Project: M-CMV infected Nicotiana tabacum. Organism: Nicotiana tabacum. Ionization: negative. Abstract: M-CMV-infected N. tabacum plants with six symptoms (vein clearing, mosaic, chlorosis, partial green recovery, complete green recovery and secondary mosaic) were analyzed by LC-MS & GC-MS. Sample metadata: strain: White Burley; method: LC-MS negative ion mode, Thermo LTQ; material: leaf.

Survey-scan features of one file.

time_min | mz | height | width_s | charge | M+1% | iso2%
3.55 | 411.4 | 1.7e3 | 3 | - | - | -
3.55 | 330.2 | 1.4e3 | 4 | - | - | -
3.55 | 884.4 | 1.4e3 | 3 | 1 | 75 | -
3.55 | 489.3 | 1.3e3 | 3 | - | - | -
3.55 | 378.3 | 1.3e3 | 2 | - | - | -
3.55 | 329.3 | 1.2e3 | 3 | - | - | -
3.55 | 321.3 | 1.0e3 | 3 | - | - | -
3.56 | 221.0 | 5.8e3 | 2 | - | - | -
3.56 | 178.2 | 2.6e3 | 4 | - | - | -
3.56 | 355.1 | 2.5e3 | 2 | 1 | 25 | -
3.56 | 426.2 | 1.8e3 | 2 | - | - | -
3.56 | 160.2 | 1.7e3 | 5 | - | - | -
3.56 | 195.1 | 1.6e3 | 3 | - | - | -
3.56 | 498.4 | 1.2e3 | 12 | - | - | -
3.56 | 691.1 | 1.1e3 | 6 | - | - | -
3.56 | 616.6 | 1.0e3 | 5 | - | - | -
3.56 | 427.2 | 1.0e3 | 14 | - | - | -
3.57 | 314.4 | 2.8e3 | 3 | - | - | -
3.57 | 604.4 | 1.3e3 | 3 | 1 | 47 | -
3.58 | 241.1 | 3.7e3 | 3 | - | - | -
3.58 | 243.0 | 3.6e3 | 3 | - | - | -
3.58 | 369.1 | 1.7e3 | 2 | - | - | -
3.58 | 730.5 | 1.0e3 | 11 | - | - | -
3.58 | 435.3 | 2.3e3 | 3 | - | - | -
3.58 | 543.5 | 1.4e3 | 4 | - | - | -
3.58 | 790.5 | 1.0e3 | 6 | - | - | -
3.59 | 507.4 | 2.6e3 | 2 | 1 | 30 | -
3.59 | 419.3 | 2.0e3 | 2 | - | - | -
3.59 | 342.3 | 2.0e3 | 6 | - | - | -
3.59 | 548.5 | 1.5e3 | 2 | - | - | -
3.59 | 645.3 | 1.5e3 | 3 | - | - | -
3.59 | 286.2 | 1.5e3 | 3 | - | - | -
3.59 | 573.5 | 1.4e3 | 3 | - | - | -
3.59 | 586.3 | 1.2e3 | 12 | - | - | -
3.59 | 522.4 | 1.1e3 | 5 | - | - | -
3.59 | 509.4 | 1.1e3 | 8 | - | - | -
3.60 | 905.1 | 3.7e3 | 2 | 1 | 60 | -
3.60 | 189.1 | 2.5e3 | 3 | - | - | -
3.60 | 490.4 | 2.0e3 | 3 | - | - | -
3.60 | 340.6 | 1.8e3 | 4 | - | - | -
3.60 | 430.3 | 1.8e3 | 3 | - | - | -
3.60 | 869.0 | 9.9e2 | 2 | - | - | -
3.61 | 239.1 | 5.7e3 | 2 | 1 | 16 | -
3.61 | 299.2 | 4.6e3 | 2 | - | - | -
3.61 | 983.3 | 3.3e3 | 5 | 1 | 73 | 23
3.61 | 608.4 | 3.1e3 | 2 | 1 | 35 | -
3.61 | 851.4 | 1.9e3 | 5 | - | - | -
3.62 | 835.4 | 9.0e3 | 2 | 1 | 28 | -
3.62 | 836.4 | 4.4e3 | 3 | - | - | -
3.62 | 221.1 | 3.2e3 | 2 | - | - | -
3.62 | 220.3 | 1.5e3 | 3 | - | - | -
3.62 | 373.2 | 1.4e3 | 4 | - | - | -
3.62 | 535.3 | 1.4e3 | 8 | - | - | -
3.62 | 564.7 | 1.4e3 | 3 | - | - | -
3.62 | 584.6 | 1.1e3 | 10 | - | - | -
3.63 | 399.2 | 4.5e3 | 2 | 1 | 36 | -
3.63 | 595.4 | 2.7e3 | 3 | - | - | -
3.63 | 546.4 | 1.1e3 | 4 | - | - | -
3.64 | 331.2 | 3.0e3 | 2 | - | - | -
3.64 | 597.5 | 1.9e3 | 6 | - | - | -
3.65 | 228.2 | 9.2e3 | 2 | - | - | -
3.65 | 393.2 | 5.8e3 | 2 | 1 | 26 | -
3.65 | 215.2 | 5.6e3 | 2 | 1 | 16 | -
3.65 | 479.1 | 2.6e3 | 2 | - | - | -
3.65 | 541.6 | 2.5e3 | 4 | - | - | -
3.65 | 371.3 | 2.4e3 | 2 | - | - | -
3.65 | 456.0 | 2.1e3 | 3 | - | - | -
3.65 | 511.4 | 1.6e3 | 6 | 1 | 45 | -
3.65 | 540.6 | 1.6e3 | 2 | - | - | -
3.65 | 494.1 | 1.2e3 | 3 | - | - | -
3.65 | 372.4 | 1.1e3 | 3 | - | - | -
3.65 | 488.4 | 1.0e3 | 3 | - | - | -
3.66 | 601.2 | 3.6e3 | 2 | 1 | 39 | -
3.66 | 261.0 | 3.5e3 | 2 | - | - | -
3.66 | 315.3 | 2.5e3 | 3 | - | - | -
3.66 | 379.3 | 1.0e3 | 3 | - | - | -
3.66 | 698.4 | 1.0e4 | 3 | 1 | 38 | 11
3.66 | 461.4 | 7.5e3 | 2 | 1 | 17 | -
3.66 | 343.4 | 4.6e3 | 3 | - | - | -
3.66 | 858.4 | 2.4e3 | 3 | 1 | 58 | -
3.66 | 468.4 | 2.2e3 | 4 | - | - | -
3.66 | 277.3 | 1.8e3 | 2 | - | - | -
3.66 | 444.4 | 1.8e3 | 2 | 1 | 46 | -
3.66 | 348.4 | 1.5e3 | 4 | - | - | -
3.66 | 865.1 | 1.2e3 | 5 | 1 | 61 | -
3.66 | 514.7 | 1.1e3 | 3 | - | - | -
3.67 | 245.0 | 7.9e3 | 2 | 1 | 18 | 22
3.67 | 407.3 | 3.9e3 | 2 | 1 | 20 | 13
3.67 | 247.2 | 2.5e3 | 5 | - | - | -
3.67 | 842.6 | 1.8e3 | 3 | - | - | -
3.67 | 856.6 | 1.6e3 | 2 | 1 | 70 | -
3.67 | 985.3 | 1.4e3 | 6 | - | - | -
3.67 | 619.4 | 1.2e3 | 3 | - | - | -
3.68 | 499.2 | 4.6e3 | 3 | 1 | 31 | -
3.68 | 258.4 | 1.2e3 | 6 | - | - | -
3.68 | 416.4 | 1.2e3 | 3 | - | - | -
3.68 | 306.6 | 1.1e3 | 3 | - | - | -
3.68 | 620.3 | 9.8e2 | 5 | - | - | -
3.69 | 603.1 | 3.4e3 | 2 | - | - | -
3.69 | 289.2 | 2.0e3 | 2 | - | - | -
